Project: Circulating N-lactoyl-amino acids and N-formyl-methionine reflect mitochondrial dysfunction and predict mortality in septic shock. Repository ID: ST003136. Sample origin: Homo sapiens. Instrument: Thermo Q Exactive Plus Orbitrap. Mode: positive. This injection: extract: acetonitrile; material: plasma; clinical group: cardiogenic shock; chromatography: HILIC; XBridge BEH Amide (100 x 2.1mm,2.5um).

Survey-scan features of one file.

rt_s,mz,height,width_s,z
381,864.094,8.2e4,5,-
381,182.081,5.5e4,20,-
381,206.027,3.8e4,10,-
382,187.071,5.9e5,7,-
382,165.051,5.2e5,11,1
382,109.060,1.7e5,22,-
382,93.065,1.5e5,23,-
382,227.064,1.5e5,6,-
382,197.053,1.3e5,6,-
382,332.145,6.3e4,8,-
382,158.092,5.6e4,6,-
382,288.119,5.6e4,8,-
382,271.090,5.4e4,6,-
382,85.048,5.3e4,8,-
382,330.098,5.2e4,12,-
382,110.060,4.9e4,22,-
382,118.050,3.3e4,20,-
382,355.011,3.2e4,17,-
382,117.074,2.7e4,18,-
384,376.142,7.5e5,7,-
384,257.074,7.0e5,8,1
384,263.056,9.5e4,8,-
384,249.118,8.6e4,6,-
384,96.044,7.8e4,24,-
384,82.052,7.4e4,15,-
384,277.099,5.2e4,6,-
384,96.068,5.1e4,20,-
384,258.110,4.7e4,17,-
384,243.134,4.4e4,17,-
385,166.109,6.0e5,10,1
385,263.124,3.4e5,7,-
385,124.087,3.2e5,24,1
385,185.032,2.4e5,10,-
385,192.074,1.9e5,9,-
385,146.117,1.2e5,19,-
385,214.059,1.0e5,8,-
385,180.898,8.6e4,5,-
385,149.082,8.6e4,17,-
385,402.126,6.6e4,20,-
385,172.096,5.5e4,21,-
385,109.076,5.3e4,22,-
385,572.235,4.3e4,7,-
385,129.139,4.1e4,7,-
385,319.133,4.0e4,17,-
385,139.050,3.9e4,18,-
385,146.081,3.7e4,18,-
385,314.147,3.5e4,18,-
385,111.068,3.4e4,15,-
385,96.056,3.4e4,21,-
386,194.033,4.1e5,9,-
386,392.116,3.6e5,9,-
386,111.055,2.6e5,24,-
386,257.062,2.6e5,9,1
386,157.074,2.0e5,15,-
386,359.124,2.0e5,11,-
386,395.116,1.7e5,9,-
386,95.060,1.4e5,16,-
386,430.161,1.2e5,10,1
386,279.044,8.5e4,6,-
386,93.045,7.7e4,11,-
386,232.129,6.2e4,5,-
386,145.133,6.0e4,9,-
386,98.071,5.5e4,22,-
386,112.087,5.4e4,15,-
386,281.048,4.7e4,7,-
386,242.124,4.5e4,15,-
386,118.068,4.4e4,22,-
386,128.948,4.2e4,6,-
386,349.172,4.1e4,6,-
386,298.088,3.9e4,6,-
386,133.080,3.8e4,16,-
386,266.923,3.6e4,5,-
386,208.048,2.7e4,6,-
387,234.918,6.8e5,9,-
387,144.927,6.3e5,10,-
387,250.949,2.3e5,9,-
387,337.153,1.4e5,10,-
387,371.187,1.3e5,12,-
387,288.004,1.2e5,14,-
387,279.056,1.2e5,7,-
387,399.127,1.0e5,6,-
387,153.158,9.9e4,22,-
387,301.038,7.1e4,6,-
387,356.913,5.8e4,5,-
387,332.952,5.5e4,6,-
387,386.124,5.2e4,12,-
387,501.198,4.9e4,9,-
387,309.986,4.6e4,6,-
387,146.926,4.5e4,7,-
387,291.012,4.1e4,13,-
387,398.923,3.8e4,5,-
387,301.025,3.4e4,10,-
387,374.194,3.2e4,9,-
387,191.066,3.1e4,10,-
387,123.084,3.1e4,15,-
387,119.126,2.8e4,14,-
388,274.910,3.2e5,7,-
388,250.892,1.2e5,7,-
388,184.920,8.7e4,7,-
388,402.882,7.0e4,6,-
